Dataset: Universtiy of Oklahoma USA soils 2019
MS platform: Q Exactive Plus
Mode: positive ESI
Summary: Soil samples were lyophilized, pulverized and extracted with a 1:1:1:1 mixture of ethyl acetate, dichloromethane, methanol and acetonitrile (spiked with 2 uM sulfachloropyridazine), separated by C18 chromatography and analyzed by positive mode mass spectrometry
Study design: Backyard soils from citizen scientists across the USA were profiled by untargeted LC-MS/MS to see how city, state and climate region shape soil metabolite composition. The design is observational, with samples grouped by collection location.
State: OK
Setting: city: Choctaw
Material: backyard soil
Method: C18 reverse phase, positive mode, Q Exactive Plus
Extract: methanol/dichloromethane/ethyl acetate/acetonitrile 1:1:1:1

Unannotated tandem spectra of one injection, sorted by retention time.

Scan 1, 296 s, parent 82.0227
strong (>30%): 56.9655
medium (5-30%): 79.0184
weak (<5%): 54.9131 51.0299 70.0036

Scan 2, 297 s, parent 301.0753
strong (>30%): 301.0743
medium (5-30%): 254.9345 236.9205 84.9602 88.9531
weak (<5%): 162.9207 147.1186 168.1102 170.8485 222.1730 236.9495 94.9106

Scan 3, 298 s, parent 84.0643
strong (>30%): 56.0502
weak (<5%): 73.0426

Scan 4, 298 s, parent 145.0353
strong (>30%): 122.0193
medium (5-30%): 145.0351 97.0079 78.9976 60.9871
weak (<5%): 121.9662 104.0089 84.9600

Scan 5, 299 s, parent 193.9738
strong (>30%): 135.0440
medium (5-30%): 58.0658 107.0493

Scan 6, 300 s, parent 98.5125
strong (>30%): 56.9655

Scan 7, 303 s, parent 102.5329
strong (>30%): 56.9655 79.0183
medium (5-30%): 88.0235 70.0131

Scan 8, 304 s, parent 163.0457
strong (>30%): 140.0297 163.0457
medium (5-30%): 139.9821 116.9665 80.9456 138.0339 122.0191 105.0339
weak (<5%): 84.9602 57.0705 129.0620

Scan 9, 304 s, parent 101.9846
strong (>30%): 56.9655 79.0183
medium (5-30%): 88.0235 70.0131

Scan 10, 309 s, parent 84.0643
strong (>30%): 56.0502
weak (<5%): 67.0551

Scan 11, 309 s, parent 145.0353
strong (>30%): 122.0193
medium (5-30%): 145.0352 97.0079 78.9975 121.9663
weak (<5%): 104.0089 60.9872 84.9600 140.0292 62.9298

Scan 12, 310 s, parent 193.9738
strong (>30%): 135.0440
medium (5-30%): 58.0658 107.0494
weak (<5%): 91.0547 56.9654 170.9575 192.0330

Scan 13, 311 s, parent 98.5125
strong (>30%): 56.9655
weak (<5%): 70.0658

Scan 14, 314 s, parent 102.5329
strong (>30%): 56.9655 79.0183
medium (5-30%): 88.0236 70.0131

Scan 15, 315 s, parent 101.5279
strong (>30%): 56.9655 79.0183
medium (5-30%): 70.0131 88.0235
weak (<5%): 59.0610

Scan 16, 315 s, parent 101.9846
strong (>30%): 56.9655 79.0183
medium (5-30%): 88.0235 70.0131

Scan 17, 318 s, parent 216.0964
strong (>30%): 57.0706
medium (5-30%): 193.0168 56.9655 211.0274 165.0487 84.9603
weak (<5%): 193.0797 199.0276 157.0262

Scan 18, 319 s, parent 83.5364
strong (>30%): 56.0501
medium (5-30%): 56.5800 58.3387 54.3706 53.7519 80.7173

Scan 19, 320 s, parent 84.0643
strong (>30%): 56.0502
weak (<5%): 73.9739 67.0551 61.0303 75.9430

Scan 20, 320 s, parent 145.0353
strong (>30%): 122.0193
medium (5-30%): 145.0352 97.0079 78.9975 121.9663
weak (<5%): 60.9872 104.0087 62.9298 140.0295

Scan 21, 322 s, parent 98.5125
strong (>30%): 56.9655

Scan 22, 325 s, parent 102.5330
strong (>30%): 56.9655 79.0184
medium (5-30%): 88.0235 70.0132

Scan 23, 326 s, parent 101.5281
strong (>30%): 56.9655 79.0183
medium (5-30%): 70.0131 88.0235
weak (<5%): 59.0610

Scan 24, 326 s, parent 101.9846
strong (>30%): 56.9655 79.0184
medium (5-30%): 88.0236 70.0132

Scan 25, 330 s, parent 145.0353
strong (>30%): 122.0193
medium (5-30%): 145.0352 97.0079 121.9662 78.9976
weak (<5%): 60.9871 104.0090 62.9297 140.0296

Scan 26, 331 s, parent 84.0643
strong (>30%): 56.0502

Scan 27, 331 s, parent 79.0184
strong (>30%): 79.0217 63.9984
medium (5-30%): 70.9981 61.0115 68.4436
weak (<5%): 55.9105

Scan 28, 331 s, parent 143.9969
strong (>30%): 84.9601
medium (5-30%): 98.0603 102.9705 98.0968 125.9864
weak (<5%): 70.0657 143.9965 120.9813

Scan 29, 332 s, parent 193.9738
strong (>30%): 135.0440
medium (5-30%): 58.0658 107.0494
weak (<5%): 170.9583 56.9654 152.9474

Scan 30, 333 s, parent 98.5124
strong (>30%): 56.9655
weak (<5%): 57.0453 70.0656

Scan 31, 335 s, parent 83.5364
strong (>30%): 56.0502 60.9165 57.6866

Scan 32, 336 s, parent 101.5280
strong (>30%): 56.9655 79.0183
medium (5-30%): 88.0235 70.0131
weak (<5%): 59.0610

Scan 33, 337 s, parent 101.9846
strong (>30%): 56.9655 79.0183
medium (5-30%): 88.0235 70.0131

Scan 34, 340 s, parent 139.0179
strong (>30%): 56.9655
medium (5-30%): 69.7661 97.9917
weak (<5%): 52.3879 129.2126

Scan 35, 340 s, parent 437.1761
strong (>30%): 437.1754 360.1362
medium (5-30%): 283.0974
weak (<5%): 359.1276

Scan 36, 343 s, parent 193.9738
strong (>30%): 135.0440
medium (5-30%): 58.0658 107.0494
weak (<5%): 176.0705 170.9574

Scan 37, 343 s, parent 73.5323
strong (>30%): 56.0503 57.0341
medium (5-30%): 55.0549 52.0036 62.3594

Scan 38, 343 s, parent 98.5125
strong (>30%): 56.9655
weak (<5%): 57.0454 70.0657

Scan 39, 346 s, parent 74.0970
strong (>30%): 74.0970
medium (5-30%): 56.0502 57.0342
weak (<5%): 71.8510

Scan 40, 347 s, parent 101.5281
strong (>30%): 56.9655 79.0183
medium (5-30%): 70.0131 88.0235
weak (<5%): 59.0610

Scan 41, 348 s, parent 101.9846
strong (>30%): 56.9655 79.0184
medium (5-30%): 88.0236 70.0131

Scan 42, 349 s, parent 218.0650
strong (>30%): 105.0337 197.0120
medium (5-30%): 56.9655 95.0494 215.0223 179.0011
weak (<5%): 163.0272 53.0394 119.0014 135.1166 195.0490 194.9434 107.0858

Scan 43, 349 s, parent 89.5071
strong (>30%): 72.0813
medium (5-30%): 61.0289 72.0447
weak (<5%): 72.9926

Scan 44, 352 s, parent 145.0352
strong (>30%): 122.0192
medium (5-30%): 145.0351 97.0079 121.9663 78.9975
weak (<5%): 62.9297 60.9871 104.0088 140.0294 120.0236 84.9601

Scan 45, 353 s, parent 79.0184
strong (>30%): 79.0216 63.9982
medium (5-30%): 61.0112 72.3769 55.9926 52.6398 67.7643 54.3272

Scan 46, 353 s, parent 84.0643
strong (>30%): 56.0501

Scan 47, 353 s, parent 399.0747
strong (>30%): 399.0743 197.0119 105.0337 149.0595
medium (5-30%): 215.0224 56.9655 371.0794 179.0011 220.0277 267.0538 84.9601
weak (<5%): 95.0496 238.0378 202.0172 160.9917 285.0639 290.0709 389.0894

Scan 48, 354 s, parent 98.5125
strong (>30%): 56.9655
weak (<5%): 70.0657 57.0455

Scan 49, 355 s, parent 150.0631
strong (>30%): 150.0630 106.0370
medium (5-30%): 105.0337
weak (<5%): 96.0529 122.0194 95.0495

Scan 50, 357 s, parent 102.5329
strong (>30%): 56.9655 79.0183
medium (5-30%): 88.0236 70.0130

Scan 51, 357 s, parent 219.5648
strong (>30%): 105.0337
medium (5-30%): 197.0119 56.9655 95.0495 163.0276 215.0225 179.0013 106.0371 53.0393
weak (<5%): 198.0152

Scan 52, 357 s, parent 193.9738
strong (>30%): 135.0440
medium (5-30%): 58.0658 107.0494
weak (<5%): 170.9577 152.9472 176.0699

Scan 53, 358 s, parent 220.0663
strong (>30%): 105.0337
medium (5-30%): 197.0120 56.9655 95.0494 215.0222 106.0371 163.0276 179.0012
weak (<5%): 53.0393 201.0047 119.0013 198.0160

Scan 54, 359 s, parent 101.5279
strong (>30%): 56.9655 79.0183
medium (5-30%): 88.0235 70.0131
weak (<5%): 59.0610

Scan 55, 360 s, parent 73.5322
strong (>30%): 56.0502 57.0343
medium (5-30%): 71.3325 71.3357 68.0363

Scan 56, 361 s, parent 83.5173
strong (>30%): 56.0504 73.0418 51.7173

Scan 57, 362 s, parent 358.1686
strong (>30%): 335.1521 317.1411
medium (5-30%): 326.1468 358.1682 353.1627 337.6547 56.9654 346.6600 263.1314 281.1417 342.1959
weak (<5%): 291.1253 256.0612 338.1552 245.1207 323.1524 98.9757 275.0947

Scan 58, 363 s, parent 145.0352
strong (>30%): 122.0193
medium (5-30%): 145.0351 97.0079 121.9662 62.9297 78.9975
weak (<5%): 104.0088 60.9871 120.0238 84.9599

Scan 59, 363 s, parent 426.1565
strong (>30%): 385.1290
medium (5-30%): 403.1414 426.1574
weak (<5%): 385.1761

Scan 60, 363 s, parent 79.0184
strong (>30%): 79.0217 63.9983
medium (5-30%): 61.0113 60.5030 62.1995
